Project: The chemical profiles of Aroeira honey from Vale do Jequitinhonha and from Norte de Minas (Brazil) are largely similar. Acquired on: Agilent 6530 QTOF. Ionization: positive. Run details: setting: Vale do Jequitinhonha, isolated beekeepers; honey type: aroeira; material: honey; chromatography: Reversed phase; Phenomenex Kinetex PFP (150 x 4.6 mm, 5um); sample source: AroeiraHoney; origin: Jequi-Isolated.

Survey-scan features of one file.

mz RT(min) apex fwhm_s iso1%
289.127 10.33 1.4e3 7 -
270.113 10.33 1.3e3 5 -
105.034 10.33 1.1e3 37 -
234.151 10.33 1.0e3 4 -
158.154 10.33 1.5e3 8 -
273.134 10.33 1.0e3 5 -
279.162 10.34 1.4e3 9 -
130.065 10.34 1.3e3 9 -
265.024 10.34 1.1e3 9 -
309.127 10.34 1.0e3 5 -
367.126 10.34 9.9e2 6 -
204.981 10.35 8.6e2 4 -
213.103 10.36 2.0e3 4 -
195.093 10.36 1.8e3 4 -
179.070 10.36 1.4e3 7 -
373.233 10.36 9.8e2 2 -
273.217 10.36 9.3e2 6 -
215.128 10.36 9.1e2 12 -
455.177 10.36 9.0e2 3 -
175.920 10.36 9.0e2 19 -
443.800 10.36 8.6e2 17 -
116.071 10.37 1.1e3 3 -
435.181 10.37 9.3e2 4 -
287.111 10.38 1.3e3 6 -
159.085 10.38 1.1e3 26 -
153.139 10.38 9.9e2 15 -
335.099 10.39 2.0e3 5 -
261.129 10.39 1.8e3 6 -
122.128 10.39 1.1e3 7 -
216.122 10.39 8.9e2 5 -
137.965 10.39 1.1e3 18 -
365.108 10.39 1.1e3 6 -
349.184 10.39 8.3e2 13 -
123.081 10.40 1.9e3 4 -
149.061 10.40 1.4e3 7 -
144.101 10.40 1.0e3 16 -
149.096 10.41 2.5e3 6 -
121.097 10.41 1.4e3 4 -
185.073 10.41 1.2e3 5 -
289.124 10.41 1.2e3 4 -
139.074 10.41 8.9e2 5 -
234.148 10.41 8.9e2 3 -
247.131 10.42 2.8e3 7 -
520.332 10.42 1.5e3 5 -
207.100 10.42 1.3e3 7 -
211.006 10.42 1.2e3 6 -
309.096 10.42 1.1e3 8 -
311.138 10.42 9.8e2 2 -
446.797 10.42 9.7e2 32 -
351.171 10.43 3.0e3 6 -
335.104 10.43 2.1e3 6 -
353.116 10.43 1.2e3 4 -
147.117 10.43 1.1e3 13 -
321.094 10.43 9.4e2 7 -
215.124 10.43 8.6e2 5 -
219.061 10.44 1.3e3 6 -
139.007 10.44 1.2e3 7 -
355.173 10.44 3.0e3 8 -
244.941 10.44 1.8e3 4 -
407.227 10.44 1.6e3 3 -
365.101 10.44 1.4e3 6 -
227.110 10.44 1.1e3 7 -
235.025 10.44 1.0e3 9 -
163.041 10.44 8.6e2 13 -
195.034 10.45 2.8e3 7 -
293.099 10.45 1.6e3 4 -
124.991 10.45 1.2e3 11 -
239.092 10.45 9.9e2 3 -
197.070 10.46 2.0e3 7 -
263.128 10.46 2.0e3 3 -
123.117 10.46 1.9e3 7 -
229.017 10.46 1.8e3 7 -
312.166 10.46 1.6e3 5 -
388.131 10.46 1.4e3 37 -
116.931 10.46 1.3e3 19 -
309.124 10.46 1.1e3 5 -
356.185 10.46 1.1e3 5 -
261.045 10.46 1.1e3 40 -
241.040 10.46 1.1e3 4 -
245.078 10.46 9.2e2 4 -
371.158 10.47 1.4e3 6 -
146.062 10.47 1.0e3 4 -
164.930 10.47 9.6e2 7 -
311.020 10.47 9.2e2 6 -
271.112 10.47 8.4e2 11 -
170.997 10.48 1.3e3 19 -
167.063 10.48 1.3e3 3 -
216.981 10.48 1.1e3 16 -
162.113 10.48 1.0e3 14 -
328.146 10.48 9.6e2 6 -
377.213 10.48 9.3e2 8 -
133.101 10.48 8.6e2 9 -
138.091 10.49 1.7e3 11 -
273.185 10.49 1.2e3 17 -
539.264 10.49 9.9e2 4 -
313.172 10.49 9.3e2 6 -
257.187 10.49 8.4e2 3 -
114.953 10.49 8.2e2 5 -
305.159 10.49 1.7e3 8 -
184.082 10.49 1.2e3 13 -
200.060 10.50 2.2e3 13 -
216.033 10.50 8.6e2 7 -
183.092 10.51 2.4e3 8 -
209.115 10.51 2.2e3 9 -
210.119 10.51 9.3e2 3 -
289.153 10.51 8.3e2 5 -
200.063 10.52 2.2e3 5 -
209.152 10.52 1.4e3 3 -
249.148 10.52 1.2e3 4 -
134.892 10.52 9.8e2 14 -
167.036 10.52 9.5e2 10 -
348.122 10.52 9.0e2 14 -
388.128 10.53 1.4e3 10 -
125.096 10.53 1.2e3 4 -
215.127 10.53 9.5e2 8 -
197.050 10.54 2.5e3 7 -
355.131 10.54 1.5e3 6 -
186.149 10.54 1.3e3 21 -
323.139 10.55 1.2e3 3 -
391.283 10.55 9.7e2 12 -
199.064 10.55 1.8e3 7 -
279.157 10.56 1.0e3 8 -
233.140 10.56 8.4e2 6 -
217.107 10.57 2.6e3 6 -
111.044 10.57 1.6e3 8 -
477.200 10.57 1.1e3 6 -
173.081 10.58 2.6e3 5 21
265.025 10.58 1.1e3 15 -
155.070 10.58 1.1e3 8 -
111.090 10.58 1.0e3 8 -
244.942 10.59 2.2e3 69 -
365.108 10.59 1.1e3 16 -
269.130 10.59 9.5e2 6 -
153.138 10.59 9.4e2 9 -
303.179 10.60 2.1e3 15 -
339.135 10.61 1.7e3 4 -
165.055 10.61 1.3e3 7 -
303.146 10.61 1.2e3 21 -
150.093 10.61 9.4e2 6 -
170.999 10.61 8.6e2 6 -
251.127 10.62 2.3e3 5 -
201.124 10.62 1.4e3 31 -
205.015 10.62 1.2e3 5 -
460.275 10.63 1.9e3 4 -
109.075 10.63 1.7e3 32 -
267.116 10.63 1.2e3 7 -
363.115 10.63 1.1e3 32 -
165.092 10.63 1.1e3 7 -
251.022 10.63 9.6e2 3 -
133.098 10.63 8.7e2 4 -
265.022 10.63 8.7e2 9 -
128.951 10.64 1.8e3 18 -
150.122 10.64 1.5e3 5 -
133.102 10.64 1.1e3 12 -
943.993 10.64 1.1e3 41 -
289.129 10.64 1.0e3 6 -
209.071 10.64 9.6e2 4 -
280.097 10.64 8.7e2 6 -
112.956 10.65 1.4e3 15 -
234.151 10.65 1.0e3 16 -
371.127 10.66 1.5e3 6 -
317.119 10.66 1.4e3 9 -
110.070 10.66 1.4e3 3 -
348.083 10.67 1.2e3 9 -
181.073 10.67 1.1e3 6 -
147.082 10.67 8.5e2 7 -
315.153 10.68 1.9e3 9 -
477.824 10.68 8.6e2 10 -
455.181 10.69 3.0e3 5 36
314.131 10.69 1.6e3 5 -
255.085 10.69 1.0e3 4 -
166.957 10.69 9.5e2 3 -
237.112 10.69 8.5e2 6 -
145.075 10.70 1.7e3 16 -
363.113 10.70 1.2e3 4 -
263.092 10.70 1.1e3 6 -
363.167 10.70 9.7e2 9 -
369.064 10.70 9.6e2 7 -
111.093 10.70 8.8e2 5 -
163.123 10.70 8.3e2 8 -
220.098 10.71 2.7e3 4 -
219.060 10.71 1.9e3 5 -
318.162 10.71 1.8e3 9 -
564.360 10.71 1.6e3 4 -
350.108 10.71 1.3e3 8 -
174.093 10.71 1.3e3 4 -
134.069 10.71 1.0e3 6 -
391.285 10.71 9.5e2 13 -
223.006 10.71 2.8e3 4 -
431.102 10.71 2.7e3 3 -
109.067 10.71 2.2e3 3 -
151.075 10.71 1.9e3 9 -
265.055 10.71 1.9e3 5 -
161.061 10.71 1.8e3 9 -
333.005 10.71 1.6e3 4 -
150.111 10.71 1.3e3 5 -
134.072 10.71 1.2e3 4 -
292.988 10.71 1.1e3 5 -
223.064 10.71 1.0e3 24 -
547.332 10.71 9.7e2 2 -
